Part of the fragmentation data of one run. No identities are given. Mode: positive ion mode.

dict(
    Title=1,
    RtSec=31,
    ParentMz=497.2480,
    peak_mz=[80.0535,197.0456,199.0359,210.8972,231.9033,233.0635,307.2626,393.2120,410.1786,419.9232,426.8462,437.2388,438.2300,453.2048,494.2673,494.3237,494.7869,495.2426],
    h=[40,33,28,32,33,40,28,28,32,35,30,160,43,35,167,28,46,1000]
)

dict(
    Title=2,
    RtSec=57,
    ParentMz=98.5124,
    peak_mz=[77.8973,78.0026,87.0063,88.0250,88.9500,96.0104],
    h=[133,357,1000,148,122,475]
)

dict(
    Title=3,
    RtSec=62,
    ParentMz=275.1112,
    peak_mz=[97.9907,99.9890,109.0997,118.9413,123.0208,125.0621,126.0601,142.9361,167.0273,171.8680,176.9455,185.1355,200.0180,232.9322,233.0054,256.9789,258.0089,275.1096],
    h=[49,59,53,111,49,64,57,49,52,53,47,63,40,56,78,40,45,1000]
)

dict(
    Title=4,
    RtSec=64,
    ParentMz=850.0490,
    peak_mz=[185.9515,243.9396,245.9401,246.9223,299.9255,317.9345,411.9342,431.9387,451.9551,471.9612,584.9703,607.3731,675.9777,693.9974,808.0012,809.0015,810.0129,850.0382],
    h=[49,103,75,61,54,41,41,43,43,44,54,43,110,48,1000,111,46,95]
)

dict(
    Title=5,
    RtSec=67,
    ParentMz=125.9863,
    peak_mz=[84.9389,84.9600,84.9961,85.0341,97.0273,102.9707,106.9836,116.9703,120.9796,124.0813],
    h=[119,1000,33,55,125,72,133,105,119,91]
)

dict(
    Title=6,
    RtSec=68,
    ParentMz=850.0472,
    peak_mz=[236.9611,243.9379,245.9353,246.9204,248.9211,299.9261,317.9390,319.9341,451.9536,543.9596,563.9672,655.9813,675.9776,695.9860,807.9999,809.0018,810.0049,850.0454],
    h=[52,59,70,52,36,67,54,68,40,34,49,44,129,33,1000,221,51,136]
)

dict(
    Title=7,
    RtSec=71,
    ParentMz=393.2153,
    peak_mz=[120.9890,148.1045,149.0254,158.0097,162.0940,167.0346,177.0663,181.0356,212.1320,227.0370,228.0402,239.0266,327.1719,329.1905,342.3586,347.1857,365.1995,393.2104],
    h=[210,163,230,210,194,282,143,155,155,143,175,147,214,155,218,190,159,1000]
)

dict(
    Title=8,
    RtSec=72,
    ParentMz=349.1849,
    peak_mz=[95.0899,118.9825,122.0568,125.0609,167.9899,172.1354,208.8777,209.0300,227.2017,227.2342,239.0789,247.1052,259.0006,282.9274,317.9221,333.1426,347.1624,349.1805],
    h=[71,66,69,75,59,64,61,52,62,59,59,52,57,66,102,59,61,1000]
)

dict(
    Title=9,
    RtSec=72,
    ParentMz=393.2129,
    peak_mz=[90.0623,101.1020,144.0785,150.9496,163.0274,177.0594,206.1160,307.1402,312.2203,325.0586,327.1587,330.1878,347.1841,348.1948,365.1997,375.0025,391.1327,393.2136],
    h=[133,180,160,137,207,152,160,367,133,176,352,133,445,391,188,164,234,1000]
)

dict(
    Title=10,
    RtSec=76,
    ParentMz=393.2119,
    peak_mz=[100.9668,149.0227,158.9734,164.9986,166.0047,177.0200,179.0978,197.0705,251.0106,297.1282,316.9766,328.8246,329.1758,345.0395,347.1881,350.1854,365.0911,393.2089],
    h=[112,100,103,115,100,97,97,100,103,148,139,112,266,133,399,100,100,1000]
)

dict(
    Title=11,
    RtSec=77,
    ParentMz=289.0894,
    peak_mz=[81.0384,89.0604,130.0868,133.0049,141.8236,142.0664,146.0819,199.0885,221.9417,222.0253,225.0521,243.0367,264.9979,266.9118,268.9628,287.1427,287.2796,289.0888],
    h=[162,103,118,162,162,129,110,188,118,125,143,136,246,118,103,129,114,1000]
)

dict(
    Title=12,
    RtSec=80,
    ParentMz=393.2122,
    peak_mz=[127.9312,139.0105,149.0229,164.9868,167.0294,212.0320,260.1007,283.0977,298.0789,334.3279,334.9159,335.1140,344.8590,347.1886,352.8649,365.2025,373.1721,393.2115],
    h=[84,109,94,72,88,84,76,80,99,78,82,78,94,172,80,117,123,1000]
)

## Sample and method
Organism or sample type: Homo sapiens
Instrument: maXis
Study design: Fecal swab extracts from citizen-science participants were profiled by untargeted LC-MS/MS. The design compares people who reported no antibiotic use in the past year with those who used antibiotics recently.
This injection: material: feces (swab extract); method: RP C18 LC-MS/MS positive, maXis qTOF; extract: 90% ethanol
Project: AMG 500 antibiotics 09222016
Accession: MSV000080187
